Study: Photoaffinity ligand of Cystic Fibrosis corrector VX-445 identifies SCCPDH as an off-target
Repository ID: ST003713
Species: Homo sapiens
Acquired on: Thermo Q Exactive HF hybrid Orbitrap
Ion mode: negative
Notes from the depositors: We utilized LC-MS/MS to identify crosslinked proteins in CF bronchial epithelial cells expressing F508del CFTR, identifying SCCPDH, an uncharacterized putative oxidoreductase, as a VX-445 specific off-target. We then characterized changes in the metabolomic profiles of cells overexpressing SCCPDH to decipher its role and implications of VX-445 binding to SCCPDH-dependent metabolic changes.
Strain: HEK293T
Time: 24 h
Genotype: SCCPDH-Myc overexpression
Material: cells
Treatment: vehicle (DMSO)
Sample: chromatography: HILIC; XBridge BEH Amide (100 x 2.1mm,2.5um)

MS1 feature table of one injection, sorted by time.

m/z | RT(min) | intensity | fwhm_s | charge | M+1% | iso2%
131.054 | 2.77 | 6.0e4 | 5 | - | - | -
242.065 | 2.77 | 5.3e4 | 5 | - | - | -
128.996 | 2.77 | 2.9e4 | 1 | - | - | -
140.986 | 2.79 | 5.3e4 | 12 | - | - | -
863.568 | 2.79 | 1.3e5 | 12 | - | - | -
289.012 | 2.79 | 2.9e4 | 14 | - | - | -
299.016 | 2.79 | 2.7e4 | 18 | - | - | -
445.032 | 2.79 | 2.4e4 | 19 | - | - | -
835.537 | 2.80 | 1.2e5 | 13 | 1 | 47 | -
367.004 | 2.80 | 3.8e4 | 14 | - | - | -
285.001 | 2.80 | 3.0e4 | 18 | - | - | -
413.026 | 2.80 | 2.5e4 | 15 | - | - | -
271.001 | 2.80 | 2.4e4 | 9 | - | - | -
136.862 | 2.80 | 2.5e4 | 4 | - | - | -
188.061 | 2.81 | 1.2e5 | 10 | - | - | -
495.029 | 2.81 | 2.6e4 | 16 | - | - | -
864.572 | 2.81 | 6.3e4 | 11 | - | - | -
238.995 | 2.82 | 2.6e4 | 34 | - | - | -
451.039 | 2.82 | 2.9e4 | 14 | - | - | -
162.839 | 2.83 | 1.2e5 | 4 | - | - | -
187.941 | 2.83 | 4.5e4 | 20 | - | - | -
349.013 | 2.84 | 3.3e4 | 15 | - | - | -
136.862 | 2.85 | 4.3e4 | 3 | - | - | -
128.996 | 2.86 | 3.0e4 | 8 | - | - | -
136.862 | 2.87 | 3.5e4 | 1 | - | - | -
160.842 | 2.87 | 1.7e5 | 2 | - | - | -
164.836 | 2.87 | 5.7e4 | 49 | - | - | -
106.041 | 2.88 | 6.6e4 | 2 | - | - | -
162.839 | 2.89 | 2.0e5 | 50 | - | - | -
132.867 | 2.89 | 1.5e5 | 16 | - | - | -
134.046 | 2.90 | 2.1e5 | 7 | - | - | -
186.045 | 2.90 | 1.8e5 | 8 | - | - | -
136.862 | 2.90 | 4.5e4 | 2 | - | - | -
160.841 | 2.90 | 1.9e5 | 4 | - | - | -
187.861 | 2.90 | 5.5e4 | 24 | - | - | -
189.858 | 2.90 | 3.9e4 | 19 | - | - | -
313.052 | 2.92 | 3.5e4 | 23 | - | - | -
178.920 | 2.96 | 6.5e4 | 29 | - | - | -
155.046 | 2.97 | 4.8e4 | 5 | - | - | -
106.041 | 2.97 | 1.8e5 | 1 | - | - | -
189.034 | 2.98 | 1.6e5 | 6 | - | - | -
301.048 | 2.98 | 2.8e4 | 6 | - | - | -
162.022 | 2.98 | 8.3e4 | 6 | - | - | -
134.047 | 3.00 | 2.0e5 | 10 | - | - | -
265.083 | 3.01 | 7.4e4 | 4 | - | - | -
160.061 | 3.04 | 1.7e5 | 5 | 1 | 8 | -
106.041 | 3.04 | 1.0e5 | 1 | - | - | -
146.965 | 3.05 | 2.8e4 | 19 | - | - | -
135.031 | 3.07 | 6.1e4 | 12 | - | - | -
106.041 | 3.09 | 7.5e4 | 1 | - | - | -
174.001 | 3.11 | 5.2e4 | 23 | - | - | -
192.033 | 3.11 | 3.4e4 | 6 | - | - | -
132.867 | 3.13 | 1.6e5 | 8 | - | - | -
146.982 | 3.13 | 4.0e4 | 24 | - | - | -
333.094 | 3.16 | 9.2e4 | 12 | - | - | -
162.042 | 3.18 | 3.7e4 | 12 | - | - | -
157.011 | 3.18 | 8.5e4 | 32 | - | - | -
279.039 | 3.18 | 6.8e4 | 13 | - | - | -
106.040 | 3.18 | 5.6e4 | 1 | - | - | -
356.122 | 3.21 | 1.1e5 | 10 | - | - | -
312.095 | 3.22 | 1.2e5 | 14 | - | - | -
106.041 | 3.22 | 6.5e4 | 1 | - | - | -
306.058 | 3.22 | 3.7e4 | 13 | - | - | -
302.066 | 3.22 | 6.0e4 | 15 | - | - | -
243.062 | 3.23 | 7.1e4 | 12 | - | - | -
331.079 | 3.28 | 3.9e4 | 6 | - | - | -
175.024 | 3.29 | 4.6e4 | 5 | - | - | -
112.051 | 3.29 | 2.5e4 | 16 | - | - | -
199.022 | 3.30 | 1.5e5 | 18 | - | - | -
146.965 | 3.31 | 2.5e4 | 3 | - | - | -
106.041 | 3.32 | 6.1e4 | 1 | - | - | -
354.106 | 3.33 | 6.7e4 | 7 | - | - | -
230.960 | 3.34 | 3.1e4 | 15 | - | - | -
201.088 | 3.34 | 4.6e4 | 6 | - | - | -
171.946 | 3.36 | 4.7e4 | 53 | - | - | -
154.996 | 3.36 | 4.2e4 | 17 | - | - | -
144.967 | 3.36 | 2.6e4 | 16 | - | - | -
146.965 | 3.36 | 3.1e4 | 5 | - | - | -
197.006 | 3.36 | 1.6e5 | 11 | 1 | 8 | -
200.986 | 3.36 | 3.0e4 | 5 | - | - | -
151.026 | 3.37 | 1.8e5 | 13 | - | - | -
171.986 | 3.38 | 3.4e4 | 15 | - | - | -
227.937 | 3.39 | 2.6e4 | 12 | - | - | -
261.089 | 3.40 | 2.1e5 | 8 | 1 | 10 | -
106.041 | 3.40 | 5.8e4 | 1 | - | - | -
371.087 | 3.43 | 3.1e4 | 6 | - | - | -
146.965 | 3.44 | 2.6e4 | 2 | - | - | -
106.041 | 3.49 | 6.4e4 | 2 | - | - | -
106.041 | 3.52 | 7.7e4 | 1 | - | - | -
157.036 | 3.54 | 2.0e5 | 12 | - | - | -
114.030 | 3.57 | 2.4e4 | 10 | - | - | -
106.041 | 3.62 | 6.3e4 | 1 | - | - | -
106.041 | 3.66 | 5.9e4 | 1 | - | - | -
146.982 | 3.66 | 3.0e4 | 22 | - | - | -
173.045 | 3.68 | 7.0e4 | 7 | - | - | -
106.041 | 3.70 | 5.1e4 | 1 | - | - | -
106.041 | 3.75 | 7.6e4 | 1 | - | - | -
307.113 | 3.78 | 3.8e4 | 10 | - | - | -
106.041 | 3.79 | 5.9e4 | 1 | - | - | -
157.011 | 3.85 | 1.5e5 | 30 | - | - | -
116.035 | 3.85 | 3.4e4 | 6 | - | - | -
201.038 | 3.85 | 2.1e5 | 26 | - | - | -
106.041 | 3.86 | 3.8e4 | 2 | - | - | -
180.973 | 3.87 | 2.8e4 | 14 | - | - | -
224.999 | 3.87 | 3.7e4 | 19 | - | - | -
254.990 | 3.87 | 2.9e4 | 19 | - | - | -
194.103 | 3.88 | 1.3e5 | 10 | - | - | -
174.002 | 3.89 | 1.1e5 | 15 | - | - | -
94.995 | 3.89 | 6.7e4 | 9 | - | - | -
192.929 | 3.89 | 4.4e4 | 25 | - | - | -
94.981 | 3.90 | 1.1e5 | 9 | - | - | -
146.938 | 3.90 | 7.6e4 | 23 | - | - | -
75.009 | 3.91 | 4.7e4 | 37 | - | - | -
218.989 | 3.91 | 3.6e4 | 83 | - | - | -
146.965 | 3.91 | 3.6e4 | 30 | - | - | -
236.999 | 3.91 | 3.1e4 | 17 | - | - | -
164.996 | 3.91 | 2.6e4 | 20 | - | - | -
115.020 | 3.92 | 2.6e4 | 15 | - | - | -
212.998 | 3.92 | 2.9e4 | 3 | - | - | -
175.024 | 3.93 | 4.1e4 | 5 | - | - | -
189.931 | 3.93 | 2.5e4 | 18 | - | - | -
215.023 | 3.94 | 2.1e5 | 12 | 1 | 7 | -
190.928 | 3.94 | 1.1e5 | 21 | - | - | -
94.995 | 3.94 | 8.8e4 | 14 | - | - | -
152.996 | 3.94 | 4.9e4 | 24 | - | - | -
146.923 | 3.94 | 3.5e4 | 37 | - | - | -
286.996 | 3.94 | 3.1e4 | 20 | - | - | -
134.864 | 3.94 | 1.6e5 | 18 | - | - | -
106.040 | 3.94 | 1.2e5 | 1 | - | - | -
92.996 | 3.95 | 1.4e5 | 20 | - | - | -
212.998 | 3.95 | 2.5e4 | 4 | - | - | -
71.014 | 3.95 | 2.4e4 | 6 | - | - | -
214.152 | 3.96 | 2.6e4 | 14 | - | - | -
273.017 | 3.96 | 6.2e4 | 19 | - | - | -
106.041 | 3.96 | 6.0e4 | 1 | - | - | -
154.992 | 3.96 | 3.2e4 | 22 | - | - | -
139.984 | 3.97 | 2.0e5 | 12 | - | - | -
219.068 | 3.97 | 5.5e4 | 8 | - | - | -
419.033 | 3.97 | 2.7e4 | 19 | - | - | -
144.030 | 3.97 | 4.0e4 | 6 | - | - | -
385.011 | 3.97 | 2.8e4 | 26 | - | - | -
301.012 | 3.98 | 3.2e4 | 22 | - | - | -
136.862 | 3.99 | 7.7e4 | 17 | - | - | -
170.987 | 3.99 | 6.5e4 | 95 | - | - | -
259.001 | 3.99 | 7.1e4 | 21 | - | - | -
223.020 | 3.99 | 3.3e4 | 18 | - | - | -
136.861 | 3.99 | 2.5e4 | 16 | - | - | -
191.013 | 4.00 | 3.0e4 | 17 | - | - | -
269.006 | 4.00 | 2.6e4 | 19 | - | - | -
208.073 | 4.00 | 6.4e4 | 16 | - | - | -
145.050 | 4.00 | 4.3e4 | 15 | - | - | -
102.056 | 4.00 | 3.0e4 | 5 | - | - | -
106.041 | 4.01 | 1.8e5 | 1 | - | - | -
167.056 | 4.01 | 1.2e5 | 9 | - | - | -
144.102 | 4.01 | 6.7e4 | 7 | - | - | -
209.004 | 4.01 | 5.9e4 | 18 | - | - | -
262.130 | 4.01 | 5.5e4 | 7 | - | - | -
176.998 | 4.01 | 5.2e4 | 18 | - | - | -
188.092 | 4.01 | 4.1e4 | 7 | - | - | -
127.001 | 4.01 | 4.1e4 | 16 | - | - | -
83.025 | 4.01 | 2.9e4 | 12 | - | - | -
109.040 | 4.01 | 2.8e4 | 40 | - | - | -
285.001 | 4.01 | 2.8e4 | 14 | - | - | -
98.907 | 4.01 | 2.5e4 | 16 | - | - | -
205.009 | 4.01 | 2.4e4 | 32 | - | - | -
134.047 | 4.01 | 1.5e5 | 19 | - | - | -
134.865 | 4.01 | 9.8e4 | 18 | - | - | -
291.008 | 4.01 | 7.6e4 | 20 | - | - | -
241.011 | 4.01 | 7.2e4 | 18 | - | - | -
323.014 | 4.01 | 6.6e4 | 20 | - | - | -
144.041 | 4.01 | 4.9e4 | 19 | - | - | -
73.029 | 4.01 | 4.9e4 | 7 | - | - | -
214.033 | 4.01 | 4.8e4 | 6 | - | - | -
330.117 | 4.01 | 3.0e4 | 7 | - | - | -
213.148 | 4.02 | 1.9e5 | 14 | - | - | -
107.025 | 4.02 | 5.1e4 | 19 | - | - | -
337.030 | 4.02 | 3.8e4 | 19 | - | - | -
159.007 | 4.02 | 3.1e4 | 18 | - | - | -
415.021 | 4.02 | 2.9e4 | 22 | - | - | -
187.047 | 4.02 | 2.5e4 | 18 | - | - | -
255.026 | 4.03 | 3.1e4 | 18 | - | - | -
141.016 | 4.03 | 2.5e4 | 11 | - | - | -
200.998 | 4.03 | 3.3e4 | 22 | - | - | -
305.023 | 4.04 | 4.6e4 | 17 | - | - | -
258.060 | 4.04 | 3.4e4 | 5 | - | - | -
231.023 | 4.04 | 2.7e4 | 6 | - | - | -
144.991 | 4.04 | 8.9e4 | 18 | - | - | -
128.996 | 4.04 | 3.7e4 | 18 | - | - | -
171.007 | 4.04 | 2.7e4 | 20 | - | - | -
142.992 | 4.05 | 2.8e4 | 18 | - | - | -
140.985 | 4.05 | 2.4e4 | 21 | - | - | -
235.926 | 4.05 | 6.3e4 | 52 | - | - | -
473.005 | 4.05 | 2.6e4 | 30 | - | - | -
106.041 | 4.06 | 5.4e4 | 1 | - | - | -
146.987 | 4.06 | 4.5e4 | 24 | - | - | -
369.036 | 4.06 | 2.7e4 | 17 | - | - | -
469.782 | 4.07 | 2.8e4 | 51 | - | - | -
162.839 | 4.08 | 6.2e4 | 7 | - | - | -
160.842 | 4.10 | 6.9e4 | 6 | - | - | -
146.965 | 4.10 | 5.2e4 | 5 | - | - | -
128.996 | 4.11 | 3.2e4 | 7 | - | - | -
165.076 | 4.13 | 3.1e4 | 4 | - | - | -
407.037 | 4.15 | 4.8e4 | 9 | 1 | 16 | -
340.053 | 4.16 | 2.6e4 | 9 | - | - | -
339.049 | 4.17 | 1.9e5 | 9 | - | - | -
361.094 | 4.17 | 4.0e4 | 8 | - | - | -
383.076 | 4.17 | 3.6e4 | 8 | - | - | -
189.040 | 4.18 | 5.1e4 | 6 | - | - | -
334.058 | 4.19 | 1.0e5 | 8 | 1 | 18 | -
106.041 | 4.19 | 8.7e4 | 1 | - | - | -
566.117 | 4.19 | 3.4e4 | 7 | - | - | -
385.055 | 4.20 | 3.5e4 | 8 | - | - | -
565.113 | 4.21 | 1.6e5 | 7 | - | - | -
633.102 | 4.21 | 4.9e4 | 7 | 1 | 27 | -
416.992 | 4.21 | 2.7e4 | 9 | - | - | -
837.184 | 4.22 | 3.4e4 | 6 | 1 | 37 | -
542.134 | 4.22 | 2.8e4 | 6 | - | - | -
815.203 | 4.23 | 3.6e4 | 6 | 1 | 42 | -
160.061 | 4.24 | 2.4e5 | 7 | - | - | -
544.135 | 4.24 | 7.2e4 | 7 | 1 | 21 | -
432.131 | 4.24 | 6.2e4 | 3 | 1 | 22 | -
859.166 | 4.24 | 2.5e4 | 6 | - | - | -
136.862 | 4.26 | 4.0e4 | 3 | - | - | -
187.861 | 4.26 | 4.5e4 | 2 | - | - | -
189.858 | 4.26 | 2.5e4 | 2 | - | - | -
431.903 | 4.27 | 3.4e4 | 1 | - | - | -
331.018 | 4.27 | 3.1e4 | 4 | - | - | -
623.072 | 4.27 | 2.9e4 | 3 | 1 | 30 | 38
433.900 | 4.27 | 2.8e4 | 2 | - | - | -
315.833 | 4.27 | 6.3e4 | 2 | - | - | -
92.928 | 4.27 | 5.1e4 | 1 | - | - | -
317.830 | 4.27 | 4.2e4 | 2 | - | - | -
284.926 | 4.27 | 2.7e4 | 2 | - | - | -
329.020 | 4.28 | 7.6e4 | 4 | - | - | -
601.090 | 4.28 | 4.8e4 | 3 | 1 | 25 | -
261.088 | 4.28 | 2.7e4 | 5 | - | - | -
149.045 | 4.28 | 3.1e4 | 7 | - | - | -
386.979 | 4.28 | 2.4e4 | 4 | - | - | -
92.928 | 4.29 | 2.4e5 | 2 | - | - | -
213.889 | 4.30 | 8.3e4 | 3 | - | - | -
215.868 | 4.30 | 6.5e4 | 5 | - | - | -
215.886 | 4.30 | 5.6e4 | 4 | - | - | -
183.834 | 4.30 | 5.5e4 | 3 | - | - | -
203.844 | 4.30 | 4.1e4 | 4 | - | - | -
441.681 | 4.30 | 2.6e4 | 2 | - | - | -
195.814 | 4.31 | 2.3e5 | 1 | - | - | -
579.108 | 4.31 | 2.2e5 | 4 | 1 | 26 | 38
129.867 | 4.31 | 4.6e4 | 3 | - | - | -
217.865 | 4.31 | 4.2e4 | 3 | - | - | -
197.800 | 4.31 | 4.0e4 | 3 | - | - | -
136.862 | 4.31 | 3.4e4 | 2 | - | - | -
366.994 | 4.31 | 2.9e4 | 3 | - | - | -
196.811 | 4.31 | 2.4e5 | 3 | 1 | 11 | -
197.811 | 4.31 | 2.1e5 | 2 | - | - | -
179.840 | 4.31 | 2.1e5 | 3 | - | - | -
181.837 | 4.31 | 1.8e5 | 3 | - | - | -
209.833 | 4.31 | 1.8e5 | 3 | - | - | -
197.814 | 4.31 | 9.1e4 | 3 | - | - | -
199.808 | 4.31 | 7.0e4 | 4 | - | - | -
123.877 | 4.31 | 3.9e4 | 1 | - | - | -
199.811 | 4.31 | 3.7e4 | 2 | - | - | -
168.077 | 4.31 | 3.7e4 | 4 | - | - | -
364.997 | 4.31 | 3.0e4 | 4 | - | - | -
163.846 | 4.31 | 6.2e4 | 3 | - | - | -
177.912 | 4.31 | 4.2e4 | 3 | - | - | -
280.070 | 4.31 | 2.9e4 | 3 | - | - | -
303.050 | 4.31 | 2.8e4 | 4 | - | - | -
197.802 | 4.32 | 1.1e5 | 3 | - | - | -
261.893 | 4.32 | 4.0e4 | 14 | - | - | -
152.883 | 4.32 | 3.2e4 | 7 | - | - | -
139.019 | 4.32 | 1.3e5 | 11 | - | - | -
195.805 | 4.32 | 8.7e4 | 3 | - | - | -
267.074 | 4.32 | 6.8e4 | 13 | - | - | -
297.065 | 4.32 | 2.7e4 | 4 | - | - | -
168.836 | 4.33 | 2.5e4 | 3 | - | - | -
270.065 | 4.33 | 1.8e5 | 12 | 1 | 25 | -
197.038 | 4.33 | 4.4e4 | 3 | - | - | -
306.041 | 4.34 | 6.7e4 | 4 | - | - | -
299.016 | 4.34 | 4.1e4 | 13 | - | - | -
199.035 | 4.34 | 4.2e4 | 4 | - | - | -
201.040 | 4.35 | 4.4e4 | 4 | - | - | -
159.845 | 4.35 | 2.2e5 | 9 | - | - | -
199.810 | 4.35 | 5.3e4 | 6 | - | - | -
196.811 | 4.35 | 2.7e5 | 10 | - | - | -
399.010 | 4.35 | 3.1e4 | 13 | - | - | -
259.822 | 4.35 | 2.6e4 | 3 | - | - | -
123.901 | 4.35 | 2.4e4 | 13 | - | - | -
132.867 | 4.36 | 2.8e5 | 4 | - | - | -
168.835 | 4.36 | 4.8e4 | 1 | - | - | -
367.004 | 4.36 | 4.8e4 | 11 | - | - | -
349.013 | 4.36 | 3.8e4 | 14 | - | - | -
167.836 | 4.36 | 3.4e4 | 6 | - | - | -
188.981 | 4.36 | 3.1e4 | 1 | - | - | -
226.049 | 4.36 | 4.7e4 | 5 | - | - | -
331.022 | 4.37 | 3.3e4 | 8 | - | - | -
102.056 | 4.37 | 7.0e4 | 4 | - | - | -
229.134 | 4.37 | 4.7e4 | 6 | - | - | -
431.016 | 4.37 | 3.2e4 | 14 | - | - | -
302.991 | 4.38 | 3.1e4 | 8 | - | - | -
351.102 | 4.38 | 7.8e4 | 6 | - | - | -
168.836 | 4.38 | 4.5e4 | 3 | - | - | -
387.079 | 4.38 | 3.5e4 | 6 | - | - | -
241.010 | 4.38 | 2.6e4 | 4 | - | - | -
195.805 | 4.39 | 9.4e4 | 8 | - | - | -
192.076 | 4.39 | 5.9e4 | 5 | - | - | -
195.817 | 4.39 | 4.5e4 | 3 | - | - | -
259.822 | 4.39 | 3.1e4 | 4 | - | - | -
346.056 | 4.39 | 2.9e4 | 3 | - | - | -
529.031 | 4.39 | 2.6e4 | 2 | - | - | -
134.864 | 4.39 | 1.7e5 | 11 | - | - | -
285.814 | 4.39 | 3.7e4 | 5 | - | - | -
344.678 | 4.40 | 6.9e4 | 4 | - | - | -
267.010 | 4.40 | 4.8e4 | 11 | - | - | -
297.823 | 4.40 | 4.4e4 | 6 | - | - | -
194.906 | 4.40 | 3.0e4 | 6 | - | - | -
253.827 | 4.40 | 2.3e5 | 12 | - | - | -
209.004 | 4.40 | 3.1e4 | 6 | - | - | -
221.842 | 4.41 | 2.1e5 | 12 | - | - | -
524.300 | 4.41 | 8.8e4 | 6 | - | - | -
128.035 | 4.41 | 3.3e4 | 8 | - | - | -
199.799 | 4.41 | 5.5e4 | 4 | - | - | -
286.912 | 4.41 | 4.1e4 | 6 | - | - | -
197.820 | 4.41 | 2.8e4 | 2 | - | - | -
463.023 | 4.41 | 2.7e4 | 7 | - | - | -
208.934 | 4.42 | 1.3e5 | 7 | - | - | -
187.072 | 4.42 | 6.7e4 | 6 | - | - | -
213.880 | 4.42 | 4.4e4 | 8 | - | - | -
333.800 | 4.42 | 4.1e4 | 8 | - | - | -
210.931 | 4.42 | 4.0e4 | 6 | - | - | -
252.994 | 4.42 | 3.9e4 | 11 | - | - | -
139.870 | 4.42 | 3.9e4 | 9 | - | - | -
169.833 | 4.42 | 3.7e4 | 11 | - | - | -
197.817 | 4.42 | 3.3e4 | 11 | - | - | -
273.017 | 4.42 | 2.8e4 | 4 | - | - | -
299.820 | 4.42 | 2.5e4 | 5 | - | - | -
235.003 | 4.42 | 5.4e4 | 8 | - | - | -
335.797 | 4.42 | 5.1e4 | 5 | - | - | -
317.007 | 4.42 | 4.5e4 | 11 | - | - | -
220.988 | 4.42 | 4.2e4 | 10 | - | - | -
283.817 | 4.42 | 3.1e4 | 8 | - | - | -
308.998 | 4.42 | 3.0e4 | 6 | - | - | -
381.019 | 4.42 | 3.0e4 | 10 | - | - | -
140.975 | 4.42 | 2.9e4 | 6 | - | - | -
197.797 | 4.42 | 2.5e4 | 2 | - | - | -
195.806 | 4.42 | 7.9e4 | 1 | - | - | -
167.836 | 4.42 | 3.4e4 | 2 | - | - | -
180.859 | 4.42 | 2.9e4 | 7 | - | - | -
151.873 | 4.42 | 2.6e4 | 6 | - | - | -
342.681 | 4.43 | 1.3e5 | 9 | - | - | -
136.891 | 4.43 | 1.2e5 | 11 | - | - | -
217.850 | 4.43 | 3.3e4 | 7 | - | - | -
449.007 | 4.43 | 3.2e4 | 6 | - | - | -
525.303 | 4.43 | 3.1e4 | 3 | - | - | -
337.793 | 4.43 | 2.9e4 | 3 | - | - | -
211.874 | 4.43 | 2.9e4 | 10 | - | - | -
136.862 | 4.43 | 9.4e4 | 10 | - | - | -
174.946 | 4.43 | 4.2e4 | 7 | - | - | -
263.890 | 4.43 | 3.4e4 | 13 | - | - | -
142.972 | 4.43 | 3.0e4 | 6 | - | - | -
265.851 | 4.43 | 2.5e4 | 7 | - | - | -
232.932 | 4.43 | 2.4e4 | 3 | - | - | -
170.833 | 4.44 | 7.6e4 | 9 | - | - | -
304.707 | 4.44 | 7.0e4 | 9 | - | - | -
172.830 | 4.44 | 4.5e4 | 9 | - | - | -
179.842 | 4.44 | 4.5e4 | 6 | - | - | -
256.822 | 4.44 | 2.5e5 | 12 | - | - | -
306.704 | 4.44 | 6.0e4 | 7 | - | - | -
302.710 | 4.44 | 6.0e4 | 6 | - | - | -
137.873 | 4.44 | 5.8e4 | 10 | - | - | -
297.869 | 4.44 | 5.1e4 | 14 | - | - | -
202.997 | 4.44 | 4.0e4 | 6 | - | - | -
172.957 | 4.44 | 3.5e4 | 5 | - | - | -
382.684 | 4.44 | 2.9e4 | 3 | - | - | -
387.026 | 4.44 | 2.4e4 | 3 | - | - | -
317.830 | 4.45 | 7.1e4 | 10 | - | - | -
223.839 | 4.45 | 4.5e4 | 8 | - | - | -
168.836 | 4.45 | 4.4e4 | 3 | - | - | -
363.029 | 4.45 | 3.1e4 | 4 | - | - | -
346.056 | 4.45 | 2.5e4 | 6 | - | - | -
150.041 | 4.45 | 5.3e4 | 8 | - | - | -
116.995 | 4.45 | 2.8e4 | 4 | - | - | -
258.819 | 4.45 | 2.4e5 | 12 | 1 | 15 | 39
340.683 | 4.45 | 1.6e5 | 9 | - | - | -
166.017 | 4.45 | 1.5e5 | 10 | - | - | -
177.844 | 4.45 | 5.1e4 | 7 | - | - | -
167.836 | 4.45 | 3.5e4 | 5 | - | - | -
197.858 | 4.45 | 3.4e4 | 16 | - | - | -
334.998 | 4.45 | 3.1e4 | 15 | - | - | -
401.006 | 4.45 | 2.9e4 | 8 | - | - | -
163.839 | 4.46 | 2.2e5 | 13 | - | - | -
134.865 | 4.46 | 1.1e5 | 11 | - | - | -
315.833 | 4.46 | 1.1e5 | 9 | - | - | -
413.026 | 4.46 | 2.6e4 | 11 | - | - | -
261.813 | 4.46 | 1.8e5 | 12 | - | - | -
144.923 | 4.46 | 3.1e4 | 11 | - | - | -
338.687 | 4.47 | 9.5e4 | 8 | - | - | -
199.799 | 4.47 | 5.8e4 | 4 | - | - | -
257.826 | 4.47 | 5.8e4 | 11 | - | - | -
351.009 | 4.47 | 3.2e4 | 4 | - | - | -
200.998 | 4.47 | 2.4e4 | 2 | - | - | -
